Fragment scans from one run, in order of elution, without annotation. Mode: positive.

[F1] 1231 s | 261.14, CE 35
|Product m/z|int|
|-----|-----|
|86.03|82|
|129.98|37|
|147.93|999|
|215.06|77|
|226.04|46|
|243.03|361|

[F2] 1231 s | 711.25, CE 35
|Product m/z|int|
|-----|-----|
|185.55|30|
|367.26|999|

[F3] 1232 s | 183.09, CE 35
|Product m/z|int|
|-----|-----|
|128.97|106|
|141.86|32|
|146.35|45|
|146.98|423|
|164.99|999|

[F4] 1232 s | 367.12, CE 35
|Product m/z|int|
|-----|-----|
|205.02|999|
|355.54|28|
|357.46|31|

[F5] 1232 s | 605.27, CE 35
|Product m/z|int|
|-----|-----|
|182.86|61|
|243.00|74|
|261.08|999|
|344.64|82|
|365.16|22|
|390.43|22|
|422.71|38|
|425.09|52|
|442.64|43|
|453.88|21|
|490.05|68|
|500.37|22|
|506.64|91|
|523.64|23|
|527.10|29|
|529.41|23|
|586.64|112|
|587.33|33|
|598.48|30|

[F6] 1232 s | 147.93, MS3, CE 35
|Product m/z|int|
|-----|-----|
|101.89|159|
|129.90|999|
|130.99|25|

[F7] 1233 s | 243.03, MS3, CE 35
|Product m/z|int|
|-----|-----|
|85.97|321|
|114.11|25|
|129.92|58|
|197.12|22|
|215.18|999|
|224.99|60|
|226.08|933|

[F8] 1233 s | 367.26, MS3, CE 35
|Product m/z|int|
|-----|-----|
|205.19|999|
|348.98|128|

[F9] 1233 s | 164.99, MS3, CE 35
|Product m/z|int|
|-----|-----|
|58.56|25|
|128.89|224|
|146.93|999|

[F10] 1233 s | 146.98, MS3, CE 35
|Product m/z|int|
|-----|-----|
|68.88|999|
|83.10|190|
|102.68|94|
|110.60|53|

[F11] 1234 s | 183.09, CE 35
|Product m/z|int|
|-----|-----|
|128.98|99|
|141.90|48|
|146.90|488|
|165.00|999|

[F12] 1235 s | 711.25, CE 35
|Product m/z|int|
|-----|-----|
|367.16|999|
|692.37|27|

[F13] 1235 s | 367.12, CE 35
|Product m/z|int|
|-----|-----|
|205.13|999|
|206.04|27|
|320.35|32|
|325.75|28|
|355.26|33|
|358.88|33|

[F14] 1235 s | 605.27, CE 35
|Product m/z|int|
|-----|-----|
|183.06|56|
|207.15|23|
|242.83|28|
|261.24|999|
|344.86|22|
|370.95|32|
|403.86|26|
|404.76|83|
|416.00|48|
|422.92|37|
|433.12|60|
|455.30|43|
|459.22|35|
|490.33|67|
|506.90|99|
|532.04|82|
|551.50|57|
|561.28|49|
|578.88|32|
|587.06|89|
|593.01|59|

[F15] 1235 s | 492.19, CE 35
|Product m/z|int|
|-----|-----|
|147.85|273|
|182.94|197|
|198.85|167|
|330.17|97|
|351.22|83|
|360.45|61|
|412.35|79|
|417.14|70|
|448.20|52|
|472.27|999|

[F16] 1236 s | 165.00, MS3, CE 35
|Product m/z|int|
|-----|-----|
|86.85|48|
|111.03|24|
|122.92|22|
|128.94|410|
|146.91|999|

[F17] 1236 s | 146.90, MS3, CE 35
|Product m/z|int|
|-----|-----|
|68.91|999|
|82.73|156|
|111.05|81|
|129.04|185|

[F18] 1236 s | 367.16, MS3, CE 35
|Product m/z|int|
|-----|-----|
|205.08|999|
|322.05|143|

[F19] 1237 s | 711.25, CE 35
|Product m/z|int|
|-----|-----|
|367.28|999|
|520.95|169|

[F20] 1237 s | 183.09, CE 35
|Product m/z|int|
|-----|-----|
|128.88|79|
|141.87|31|
|146.93|481|
|164.99|999|

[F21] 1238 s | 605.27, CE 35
|Product m/z|int|
|-----|-----|
|242.92|63|
|261.16|999|
|304.87|94|
|344.65|79|
|345.25|39|
|357.68|68|
|359.43|52|
|367.98|21|
|377.47|60|
|424.82|46|
|485.66|41|
|490.53|43|
|507.20|99|
|524.31|23|
|541.36|28|
|579.31|273|
|582.08|42|
|587.20|65|

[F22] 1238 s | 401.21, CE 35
|Product m/z|int|
|-----|-----|
|226.17|26|
|254.21|26|
|255.11|124|
|256.26|29|
|258.22|53|
|268.26|47|
|269.15|55|
|286.15|999|
|304.17|725|
|341.27|34|
|353.36|134|
|365.25|42|
|366.34|24|
|367.38|55|
|371.32|30|
|383.21|354|
|384.28|33|

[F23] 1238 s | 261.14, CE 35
|Product m/z|int|
|-----|-----|
|83.98|24|
|85.97|126|
|87.03|53|
|130.00|32|
|131.05|39|
|148.00|999|
|149.04|818|
|203.05|57|
|215.28|22|
|216.08|45|
|227.04|92|
|244.04|599|
|253.58|23|

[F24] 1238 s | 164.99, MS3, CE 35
|Product m/z|int|
|-----|-----|
|128.85|251|
|146.95|999|

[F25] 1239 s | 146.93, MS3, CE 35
|Product m/z|int|
|-----|-----|
|60.92|117|
|68.97|999|
|86.94|113|
|99.00|69|
|128.84|391|

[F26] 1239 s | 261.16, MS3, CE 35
|Product m/z|int|
|-----|-----|
|86.11|61|
|148.07|999|
|149.33|35|
|226.17|160|
|243.13|360|

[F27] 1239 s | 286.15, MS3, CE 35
|Product m/z|int|
|-----|-----|
|110.97|77|
|111.89|440|
|114.92|36|
|130.20|38|
|137.92|82|
|138.82|35|
|156.06|240|
|157.03|200|
|183.33|51|
|200.23|98|
|207.23|29|
|208.39|63|
|221.87|106|
|224.94|330|
|226.05|813|
|227.03|238|
|240.22|129|
|241.17|50|
|244.20|74|
|250.29|77|
|256.31|395|
|258.26|963|
|268.13|999|
|269.41|48|

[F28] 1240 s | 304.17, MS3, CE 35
|Product m/z|int|
|-----|-----|
|158.04|369|
|175.15|490|
|210.14|58|
|217.18|82|
|252.05|30|
|256.23|386|
|261.75|25|
|269.31|51|
|274.14|45|
|286.32|999|
|287.47|23|

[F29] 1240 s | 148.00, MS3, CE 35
|Product m/z|int|
|-----|-----|
|101.94|196|
|129.97|999|

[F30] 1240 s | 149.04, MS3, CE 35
|Product m/z|int|
|-----|-----|
|102.05|65|
|102.96|137|
|130.96|999|

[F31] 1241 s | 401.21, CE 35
|Product m/z|int|
|-----|-----|
|251.08|54|
|254.35|30|
|255.17|87|
|258.21|116|
|268.16|108|
|269.11|46|
|286.15|999|
|304.18|617|
|307.14|21|
|341.20|47|
|353.30|69|
|359.31|23|
|367.40|48|
|383.23|297|

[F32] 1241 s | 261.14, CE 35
|Product m/z|int|
|-----|-----|
|85.43|26|
|86.06|60|
|87.01|102|
|130.00|64|
|130.99|26|
|147.96|999|
|149.06|846|
|202.97|70|
|206.13|24|
|215.05|23|
|216.10|82|
|226.96|75|
|244.12|600|

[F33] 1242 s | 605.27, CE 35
|Product m/z|int|
|-----|-----|
|245.16|121|
|261.19|999|
|262.30|691|
|264.98|66|
|366.30|72|
|379.34|47|
|389.19|186|
|390.02|87|
|422.13|119|
|442.17|121|
|445.31|109|
|456.48|42|
|473.42|81|
|490.11|149|
|491.14|176|
|500.20|123|
|504.14|70|
|507.87|110|
|509.40|85|
|514.99|107|
|529.70|89|
|538.34|89|
|552.36|43|
|564.01|198|
|570.69|193|
|587.79|225|
|588.65|86|
|596.89|192|

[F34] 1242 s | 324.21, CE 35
|Product m/z|int|
|-----|-----|
|212.17|24|
|268.15|999|

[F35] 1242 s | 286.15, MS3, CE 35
|Product m/z|int|
|-----|-----|
|111.96|150|
|115.09|148|
|140.13|29|
|155.86|26|
|156.95|121|
|184.01|23|
|208.27|67|
|221.00|21|
|225.46|249|
|226.10|453|
|227.21|103|
|242.22|73|
|243.92|231|
|256.05|250|
|258.22|999|
|268.20|388|

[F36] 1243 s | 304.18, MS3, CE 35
|Product m/z|int|
|-----|-----|
|112.52|42|
|158.15|258|
|175.04|503|
|209.90|34|
|226.16|55|
|251.03|21|
|256.17|515|
|268.14|89|
|270.00|58|
|286.23|999|
|287.18|57|

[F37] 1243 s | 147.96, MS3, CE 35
|Product m/z|int|
|-----|-----|
|102.04|122|
|130.02|999|

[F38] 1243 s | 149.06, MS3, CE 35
|Product m/z|int|
|-----|-----|
|85.91|24|
|101.96|32|
|102.92|270|
|130.91|999|

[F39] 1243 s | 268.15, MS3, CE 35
|Product m/z|int|
|-----|-----|
|212.08|999|
|252.20|74|

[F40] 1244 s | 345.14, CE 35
|Product m/z|int|
|-----|-----|
|136.13|59|
|154.94|27|
|164.93|64|
|183.00|999|
|269.26|91|
|273.60|112|
|275.12|52|
|319.87|44|
|327.13|63|
|338.84|92|

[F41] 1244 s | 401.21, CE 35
|Product m/z|int|
|-----|-----|
|226.15|32|
|244.16|21|
|254.48|31|
|255.23|102|
|256.18|22|
|258.28|90|
|268.27|45|
|286.16|999|
|304.28|691|
|341.20|36|
|342.22|34|
|353.31|154|
|365.33|24|
|366.29|32|
|367.25|52|
|371.44|20|
|383.31|308|
|384.29|31|

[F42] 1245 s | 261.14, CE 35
|Product m/z|int|
|-----|-----|
|84.92|55|
|85.99|46|
|86.92|54|
|129.98|57|
|130.93|57|
|144.83|93|
|147.99|999|
|149.05|708|
|203.14|69|
|204.09|31|
|215.16|39|
|216.22|68|
|227.02|63|
|244.07|589|
|245.23|48|

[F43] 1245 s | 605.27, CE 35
|Product m/z|int|
|-----|-----|
|182.86|131|
|197.17|117|
|244.98|405|
|261.34|999|
|262.02|878|
|343.06|145|
|346.10|209|
|356.12|260|
|360.18|158|
|366.44|87|
|378.50|305|
|389.15|274|
|478.64|339|
|493.08|412|
|508.11|507|
|509.65|796|
|518.61|116|
|534.00|994|
|588.46|194|

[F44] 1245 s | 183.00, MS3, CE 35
|Product m/z|int|
|-----|-----|
|128.89|182|
|146.96|459|
|164.97|999|

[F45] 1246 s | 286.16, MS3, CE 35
|Product m/z|int|
|-----|-----|
|111.95|246|
|115.01|93|
|115.90|20|
|140.00|41|
|157.09|54|
|158.20|29|
|182.04|30|
|196.22|38|
|208.12|32|
|208.98|32|
|210.13|38|
|225.06|67|
|226.16|333|
|227.25|137|
|240.19|28|
|242.12|26|
|244.09|174|
|256.15|218|
|258.17|999|
|268.10|275|
|269.33|54|

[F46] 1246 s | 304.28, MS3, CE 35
|Product m/z|int|
|-----|-----|
|111.87|39|
|115.49|65|
|157.09|31|
|158.03|174|
|175.13|570|
|210.25|30|
|256.18|398|
|262.19|40|
|268.11|191|
|269.11|81|
|270.17|116|
|274.20|60|
|286.17|999|
|287.09|30|

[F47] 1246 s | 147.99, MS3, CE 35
|Product m/z|int|
|-----|-----|
|78.36|26|
|101.68|84|
|129.96|999|

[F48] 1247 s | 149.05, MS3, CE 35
|Product m/z|int|
|-----|-----|
|102.85|429|
|131.00|999|

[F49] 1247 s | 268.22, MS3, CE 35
|Product m/z|int|
|-----|-----|
|212.14|999|
|252.23|77|

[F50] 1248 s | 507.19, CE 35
|Product m/z|int|
|-----|-----|
|152.18|120|
|183.03|999|
|191.22|46|
|213.27|45|
|217.65|163|
|296.14|72|
|325.17|180|
|344.44|39|
|345.06|500|
|359.34|48|
|360.49|74|
|367.40|85|
|374.15|43|
|382.89|25|
|387.98|62|
|395.14|164|
|401.12|123|
|442.01|67|
|458.02|185|
|471.31|48|
|477.47|69|
|481.80|480|
|487.02|43|
|488.06|147|
|488.72|192|
|489.73|55|
|497.57|207|
|498.56|212|

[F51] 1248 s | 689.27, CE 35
|Product m/z|int|
|-----|-----|
|355.27|315|
|509.35|119|
|527.43|999|
|554.07|800|
|591.24|526|
|634.78|521|
|636.53|649|
|650.86|119|
|657.40|530|

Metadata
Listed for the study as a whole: food metagenome, blank sample
MS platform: LTQ-FT (Thermo Fisher Scientific)
Sample: food: Pork hum; organism: food metagenome
Data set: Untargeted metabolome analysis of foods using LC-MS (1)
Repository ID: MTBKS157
